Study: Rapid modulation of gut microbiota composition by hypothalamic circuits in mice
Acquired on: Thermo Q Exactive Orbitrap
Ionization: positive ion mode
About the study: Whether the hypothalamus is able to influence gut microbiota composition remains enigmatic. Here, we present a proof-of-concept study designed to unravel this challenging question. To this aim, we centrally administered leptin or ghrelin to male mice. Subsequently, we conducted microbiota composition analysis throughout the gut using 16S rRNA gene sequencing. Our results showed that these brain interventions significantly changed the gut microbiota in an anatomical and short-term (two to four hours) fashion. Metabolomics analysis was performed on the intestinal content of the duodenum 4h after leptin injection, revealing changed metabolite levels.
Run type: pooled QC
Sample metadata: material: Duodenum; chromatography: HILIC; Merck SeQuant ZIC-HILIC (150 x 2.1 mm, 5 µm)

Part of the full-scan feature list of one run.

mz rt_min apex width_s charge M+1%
456.2812 4.04 2.9e4 29 - -
226.1224 4.09 7.5e5 13 - -
196.1120 4.09 2.1e5 10 - -
144.1382 4.09 9.9e4 16 - -
218.1649 4.09 4.6e4 16 - -
384.1859 4.09 3.1e4 20 - -
122.0963 4.14 5.5e5 26 1 8
496.2717 4.14 4.2e5 20 1 29
173.1324 4.14 3.8e5 13 - -
227.1388 4.14 3.1e5 26 1 12
514.2833 4.14 3.0e5 20 1 23
180.1382 4.14 1.6e5 16 - -
222.1850 4.14 1.4e5 16 - -
186.2215 4.14 1.2e5 29 - -
601.3184 4.14 5.5e4 23 - -
132.8257 4.14 4.0e4 16 - -
432.4197 4.20 7.1e4 13 - -
142.1590 4.20 6.8e4 13 - -
329.1815 4.20 5.4e4 16 - -
243.1490 4.20 5.0e4 13 - -
83.0670 4.20 4.2e4 20 - -
526.2640 4.20 3.6e4 16 - -
534.3084 4.25 4.4e5 16 1 27
375.1869 4.25 1.8e5 13 - -
326.1090 4.25 1.7e5 13 - -
134.0600 4.25 1.4e5 13 - -
129.1385 4.25 1.4e5 13 - -
387.1870 4.25 1.3e5 16 - -
81.0423 4.25 1.1e5 55 - -
215.1388 4.25 9.4e4 20 - -
247.1286 4.25 8.9e4 20 - -
104.0528 4.25 8.7e4 13 - -
478.2618 4.25 5.3e4 23 - -
95.0572 4.25 5.2e4 59 - -
293.1857 4.25 4.9e4 16 - -
461.2237 4.25 4.4e4 13 - -
122.0712 4.25 3.3e4 26 - -
661.3173 4.25 3.2e4 23 - -
84.0807 4.31 1.2e6 23 - -
188.2008 4.31 2.4e5 13 - -
446.3993 4.31 2.3e5 16 - -
320.1600 4.31 2.3e5 16 1 15
261.1078 4.31 2.2e5 13 - -
513.2994 4.31 2.0e5 13 1 28
498.2886 4.31 1.8e5 39 1 33
226.1434 4.31 1.8e5 13 - -
496.3265 4.31 1.7e5 16 1 26
219.0974 4.31 1.7e5 13 - -
229.1181 4.31 1.3e5 16 - -
513.3533 4.31 1.2e5 16 1 27
359.1916 4.31 9.6e4 13 - -
357.2128 4.31 9.1e4 42 - -
601.3549 4.31 8.8e4 16 - -
239.1390 4.31 6.8e4 13 - -
417.2337 4.31 6.5e4 13 - -
788.5431 4.31 6.4e4 16 - -
191.1542 4.31 5.5e4 16 - -
405.2127 4.31 5.0e4 13 - -
126.0549 4.31 4.8e4 26 - -
348.1758 4.31 4.6e4 13 - -
194.1538 4.31 4.3e4 16 - -
526.2864 4.31 4.3e4 16 - -
790.5572 4.31 4.1e4 16 - -
187.1076 4.31 4.0e4 29 - -
238.1433 4.31 3.8e4 36 - -
240.1592 4.31 3.6e4 13 - -
128.0818 4.31 3.4e4 20 - -
88.0392 4.36 6.8e5 20 - -
60.0447 4.36 4.4e5 16 - -
792.5754 4.36 1.9e5 16 1 49
155.1065 4.36 1.9e5 20 - -
81.0477 4.36 1.2e5 10 - -
162.1276 4.36 8.3e4 20 - -
244.1289 4.36 6.4e4 13 - -
412.1897 4.36 6.1e4 13 - -
161.1106 4.36 5.8e4 13 - -
95.0632 4.36 5.5e4 55 - -
106.0498 4.36 5.4e4 16 - -
208.1695 4.36 5.0e4 23 - -
332.2972 4.36 4.8e4 19 - -
342.1810 4.36 4.2e4 13 - -
254.2110 4.36 3.9e4 13 - -
83.0419 4.36 3.9e4 20 - -
79.0291 4.42 4.8e5 124 - -
444.3831 4.42 4.2e5 23 1 33
764.5429 4.42 3.3e5 19 1 35
166.0722 4.42 2.5e5 13 - -
269.1006 4.42 2.4e5 16 - -
312.1297 4.42 2.3e5 13 - -
414.3363 4.42 1.5e5 16 - -
268.0889 4.42 1.3e5 13 - -
573.3563 4.42 1.1e5 16 - -
794.5885 4.42 8.3e4 19 1 42
868.4579 4.42 5.5e4 19 - -
343.1971 4.42 5.2e4 29 - -
766.5592 4.47 6.8e5 26 1 44
404.1418 4.47 6.3e5 13 - -
137.0020 4.47 5.8e5 16 - -
636.3430 4.47 3.1e5 19 1 36
121.0396 4.47 2.3e5 16 - -
373.2074 4.47 2.1e5 22 - -
92.0023 4.47 1.7e5 16 - -
361.1712 4.47 1.4e5 42 - -
60.0810 4.47 1.2e5 55 - -
372.3463 4.47 1.2e5 16 - -
294.2271 4.47 8.7e4 108 - -
82.0526 4.47 8.4e4 52 - -
284.2942 4.47 6.0e4 13 - -
577.5181 4.47 6.0e4 22 - -
345.1764 4.47 5.4e4 19 - -
169.0760 4.47 5.1e4 10 - -
556.3299 4.47 5.0e4 16 1 48
195.1493 4.47 4.2e4 36 - -
749.5300 4.47 4.0e4 32 - -
632.3648 4.47 3.8e4 16 - -
178.1337 4.52 9.7e5 16 1 11
137.0384 4.52 8.0e5 16 1 14
102.0913 4.52 5.1e5 39 - -
110.0348 4.52 3.6e5 16 - -
885.5705 4.52 3.4e5 16 1 53
119.0351 4.52 2.6e5 13 - -
64.0160 4.52 2.6e5 39 - -
104.1069 4.52 2.3e5 98 - -
442.3675 4.52 1.3e5 29 - -
883.5524 4.52 1.2e5 13 - -
634.3267 4.52 1.1e5 16 - -
290.1341 4.52 1.0e5 29 - -
692.3677 4.52 8.8e4 13 - -
136.0378 4.52 8.2e4 16 - -
71.0604 4.52 5.6e4 134 - -
184.0959 4.52 4.6e4 23 - -
274.0807 4.58 6.9e5 13 - -
154.0721 4.58 6.8e5 16 - -
650.3213 4.58 6.0e5 19 1 26
159.0276 4.58 5.7e5 19 - -
60.0446 4.58 5.5e5 13 - -
67.0418 4.58 3.7e5 36 1 7
98.0600 4.58 3.3e5 291 - -
105.0423 4.58 2.4e5 42 - -
175.0016 4.58 2.3e5 16 - -
272.1600 4.58 2.1e5 19 - -
182.1035 4.58 1.3e5 13 - -
163.1230 4.58 1.3e5 13 - -
174.1025 4.58 1.3e5 29 - -
788.3747 4.58 1.3e5 13 - -
160.0617 4.58 1.2e5 16 - -
67.0289 4.58 1.1e5 32 - -
158.0998 4.58 1.0e5 23 - -
119.0329 4.58 7.8e4 19 - -
295.0654 4.58 7.5e4 13 - -
135.0662 4.58 7.4e4 13 - -
671.2188 4.58 7.4e4 16 - -
342.2998 4.58 6.3e4 45 - -
420.3318 4.58 6.1e4 19 - -
131.5335 4.58 5.6e4 29 - -
360.1648 4.58 4.7e4 39 - -
239.1486 4.58 4.5e4 98 - -
170.0964 4.58 4.1e4 52 - -
170.0744 4.58 3.6e4 19 - -
222.1486 4.58 3.1e4 85 - -
268.1400 4.58 3.0e4 16 - -
652.3373 4.63 1.0e6 19 1 32
84.0574 4.63 6.4e5 36 - -
83.0577 4.63 5.8e5 42 - -
160.1695 4.63 5.2e5 16 - -
137.0368 4.63 4.5e5 19 - -
83.0810 4.63 2.3e5 13 - -
79.9898 4.63 1.6e5 55 - -
106.0525 4.63 9.9e4 75 - -
250.1044 4.63 7.5e4 19 - -
300.2893 4.63 4.7e4 39 - -
87.0552 4.63 4.5e4 42 - -
73.0761 4.63 4.3e4 72 - -
155.0815 4.63 4.2e4 36 - -
552.2082 4.63 4.2e4 26 - -
748.5270 4.63 3.5e4 49 - -
236.2008 4.63 2.9e4 26 - -
74.0964 4.68 1.2e6 117 1 5
344.3154 4.68 1.2e6 16 1 25
61.0399 4.68 8.8e5 52 - -
272.0999 4.68 5.9e5 13 - -
316.2114 4.68 4.4e5 19 1 18
387.2234 4.68 2.8e5 19 - -
430.3676 4.68 2.8e5 16 1 17
166.1226 4.68 2.0e5 29 - -
190.1337 4.68 1.3e5 26 - -
98.0713 4.68 7.0e4 23 - -
112.0870 4.68 6.7e4 32 - -
432.2086 4.68 5.9e4 16 - -
347.1345 4.68 4.4e4 19 - -
744.5516 4.68 4.1e4 36 - -
116.0706 4.74 1.0e6 81 - -
446.3989 4.74 4.9e5 16 1 31
150.1276 4.74 3.6e5 16 - -
182.1539 4.74 3.1e5 20 1 10
183.0916 4.74 2.5e5 16 - -
272.1853 4.74 1.8e5 16 - -
141.1134 4.74 1.6e5 55 - -
173.1073 4.74 1.4e5 16 - -
115.1229 4.74 1.4e5 13 - -
180.1381 4.74 1.4e5 23 - -
369.2130 4.74 1.2e5 20 - -
331.0953 4.74 9.2e4 32 - -
144.0654 4.74 9.1e4 59 - -
150.0774 4.74 7.8e4 13 - -
401.2391 4.74 7.3e4 32 - -
321.2169 4.74 5.9e4 13 - -
397.2442 4.74 5.8e4 23 - -
276.1011 4.74 5.7e4 23 - -
168.1230 4.74 4.9e4 65 - -
458.3624 4.74 2.9e4 13 - -
153.0658 4.74 2.8e4 56 - -
88.0757 4.79 4.2e5 62 1 3
267.0974 4.79 1.0e5 13 - -
200.1069 4.79 8.7e4 10 - -
718.5369 4.79 7.3e4 33 - -
138.1277 4.79 7.2e4 16 - -
106.0524 4.79 6.0e4 13 - -
589.3512 4.79 5.7e4 23 1 42
742.5367 4.79 5.5e4 40 1 38
127.0866 4.79 5.2e4 52 - -
95.0572 4.79 4.3e4 20 - -
144.1747 4.79 4.2e4 49 - -
118.1225 4.79 3.7e4 39 - -
126.0661 4.79 3.7e4 20 - -
160.1332 4.85 5.9e5 16 1 9
172.0603 4.85 3.8e5 16 - -
340.1248 4.85 2.7e5 16 - -
171.0763 4.85 1.5e5 20 - -
84.0443 4.85 1.2e5 137 - -
129.0658 4.85 1.2e5 23 - -
81.0475 4.85 1.0e5 16 - -
151.1229 4.85 9.9e4 16 - -
211.0688 4.85 9.7e4 16 - -
147.0764 4.85 8.1e4 16 - -
386.3625 4.85 7.7e4 29 - -
150.0550 4.85 6.1e4 23 - -
182.0812 4.85 5.0e4 20 - -
273.1230 4.85 4.9e4 13 - -
428.3518 4.85 4.7e4 20 - -
143.0815 4.85 4.6e4 20 - -
166.0654 4.85 4.6e4 30 - -
184.0604 4.85 4.5e4 23 - -
163.0616 4.85 4.2e4 26 - -
81.0485 4.85 3.6e4 23 - -
199.1441 4.85 3.0e4 13 - -
252.0863 4.85 3.0e4 13 - -
247.1286 4.90 4.4e5 13 1 9
229.1181 4.90 3.3e5 13 - -
206.0844 4.90 2.9e5 26 1 9
220.1000 4.90 2.8e5 20 - -
168.0654 4.90 2.1e5 49 - -
371.2284 4.90 1.2e5 13 - -
334.1605 4.90 1.1e5 16 - -
130.0610 4.90 9.2e4 33 - -
409.2442 4.90 7.5e4 20 - -
291.1004 4.90 7.4e4 16 - -
740.5212 4.90 6.9e4 46 1 49
430.2291 4.90 6.7e4 16 - -
390.3211 4.90 5.5e4 23 - -
503.2456 4.90 5.5e4 16 - -
470.2606 4.90 5.3e4 20 - -
543.3137 4.90 5.3e4 16 - -
520.2723 4.90 5.0e4 16 - -
105.9534 4.90 4.9e4 30 - -
131.0161 4.90 4.8e4 33 - -
132.0768 4.90 4.7e4 26 - -
428.2501 4.90 4.7e4 23 - -
187.1076 4.90 4.3e4 23 - -
526.2643 4.90 4.2e4 16 - -
293.1490 4.90 3.6e4 16 - -
151.1118 4.90 3.5e4 13 - -
128.0705 4.90 3.5e4 56 - -
170.0811 4.90 3.5e4 16 - -
109.1010 4.90 3.4e4 13 - -
423.2330 4.90 3.3e4 13 - -
148.0365 4.90 3.2e4 13 - -
419.2131 4.90 3.1e4 20 - -
122.0712 4.90 3.1e4 46 - -
415.2182 4.90 3.1e4 20 - -
575.3714 4.90 3.0e4 13 - -
714.5053 4.90 3.0e4 23 - -
310.1645 4.96 6.8e5 16 1 16
358.3311 4.96 4.6e5 46 1 25
259.2013 4.96 1.6e5 23 - -
120.0807 4.96 1.4e5 23 - -
274.1393 4.96 7.9e4 20 - -
405.1976 4.96 5.2e4 16 - -
176.1644 4.96 4.8e4 13 - -
444.2449 4.96 4.0e4 23 - -
538.2802 4.96 3.0e4 20 - -
180.1018 5.01 7.1e5 20 1 11
432.3831 5.01 1.4e5 20 1 33
136.1120 5.01 1.0e5 33 - -
208.0637 5.01 8.5e4 16 - -
476.3732 5.07 4.9e5 13 - -
514.2833 5.07 3.1e5 33 1 28
293.1127 5.07 2.4e5 13 - -
333.2168 5.07 1.6e5 16 - -
156.1382 5.07 1.2e5 13 - -
222.1122 5.07 1.1e5 20 - -
541.1960 5.07 9.7e4 17 - -
558.2216 5.07 6.7e4 13 - -
466.3159 5.07 6.6e4 13 - -
144.1382 5.07 6.5e4 20 - -
663.3337 5.07 6.5e4 65 - -
716.5211 5.07 5.6e4 39 1 32
192.1382 5.07 4.5e4 30 - -
258.1446 5.07 4.1e4 43 - -
300.3255 5.07 3.8e4 20 - -
332.1447 5.07 3.6e4 26 - -
792.5507 5.07 3.4e4 20 - -
450.3579 5.12 9.6e5 16 1 29
194.1539 5.12 8.6e5 13 - -
442.3885 5.12 7.2e5 10 - -
245.0765 5.12 5.0e5 13 - -
472.3420 5.12 3.7e5 13 - -
138.0913 5.12 3.3e5 20 - -
67.0418 5.12 3.2e5 17 - -
113.0345 5.12 3.1e5 17 - -
777.3944 5.12 2.7e5 17 1 44
668.3318 5.12 2.5e5 16 1 39
214.1799 5.12 2.5e5 13 - -
440.3727 5.12 2.3e5 13 - -
154.0376 5.12 2.0e5 16 - -
110.0348 5.12 1.5e5 16 - -
159.1239 5.12 9.1e4 68 - -
223.1439 5.12 3.5e4 13 - -
152.0648 5.12 2.9e4 88 - -
342.2634 5.18 8.2e5 13 - -
446.3259 5.18 6.5e5 13 1 25
685.3581 5.18 5.2e5 16 1 37
414.3211 5.18 4.8e5 13 - -
83.0404 5.18 2.6e5 16 - -
316.2114 5.18 2.2e5 16 - -
176.1181 5.18 2.2e5 23 1 12
139.0613 5.18 2.0e5 17 - -
257.1129 5.18 1.3e5 20 - -
236.1642 5.18 9.1e4 20 - -
106.0525 5.18 6.5e4 30 - -
408.3102 5.18 4.0e4 36 - -
144.1014 5.18 3.0e4 30 - -
131.0814 5.18 2.9e4 33 - -
412.3414 5.23 4.5e5 13 1 19
185.1072 5.23 3.6e5 13 - -
146.1538 5.23 2.8e5 17 - -
85.0257 5.23 2.5e5 13 - -
190.1072 5.23 1.4e5 13 - -
412.3059 5.23 1.1e5 10 - -
60.0794 5.23 5.7e4 16 - -
196.1332 5.23 5.6e4 13 - -
69.0679 5.23 4.9e4 16 - -
89.0426 5.23 2.9e4 49 - -
85.0275 5.29 5.1e5 16 - -
79.0290 5.29 4.7e5 10 - -
286.3100 5.29 4.5e5 16 1 25
410.2894 5.29 4.5e5 13 - -
420.3103 5.29 3.2e5 13 - -
83.0806 5.29 2.6e5 39 - -
100.0840 5.29 2.0e5 13 - -
277.1543 5.29 1.5e5 10 - -
434.2028 5.29 1.0e5 20 - -
410.3263 5.29 8.5e4 16 - -
175.0712 5.29 7.7e4 20 - -
164.1069 5.29 7.4e4 13 - -
519.1128 5.29 7.1e4 13 - -
152.1069 5.29 6.1e4 26 - -
69.0692 5.29 5.0e4 13 - -
175.1310 5.29 2.8e4 52 - -
146.9803 5.34 1.2e6 36 - -
137.0458 5.34 1.2e6 26 - -
74.0964 5.34 1.0e6 29 - -
84.0574 5.34 7.5e5 39 - -
102.0913 5.34 6.1e5 65 - -
392.2790 5.34 5.5e5 13 1 21
60.0447 5.34 4.5e5 43 - -
196.1695 5.34 3.3e5 13 - -
384.3110 5.34 2.4e5 16 - -
85.0249 5.34 1.2e5 20 - -
272.2945 5.34 1.0e5 16 - -
239.1176 5.34 7.4e4 16 - -
96.0574 5.34 7.2e4 471 - -
176.1136 5.34 5.2e4 30 - -
284.2944 5.34 5.0e4 26 - -
380.2792 5.34 3.0e4 20 - -
470.3470 5.40 6.6e5 13 - -
124.1121 5.40 1.8e5 13 - -
149.0460 5.40 1.1e5 58 - -
156.0589 5.40 1.1e5 16 - -
60.0810 5.40 8.4e4 36 - -
266.1746 5.40 7.9e4 20 - -
384.2739 5.40 7.7e4 20 - -
440.3366 5.40 7.3e4 26 - -
253.0929 5.40 6.3e4 10 - -
163.1228 5.40 5.4e4 26 - -
149.1073 5.40 5.1e4 16 - -
178.1226 5.40 5.0e4 36 - -
81.0258 5.40 4.1e4 33 - -
389.2570 5.40 3.6e4 10 - -
281.1062 5.40 3.5e4 13 - -
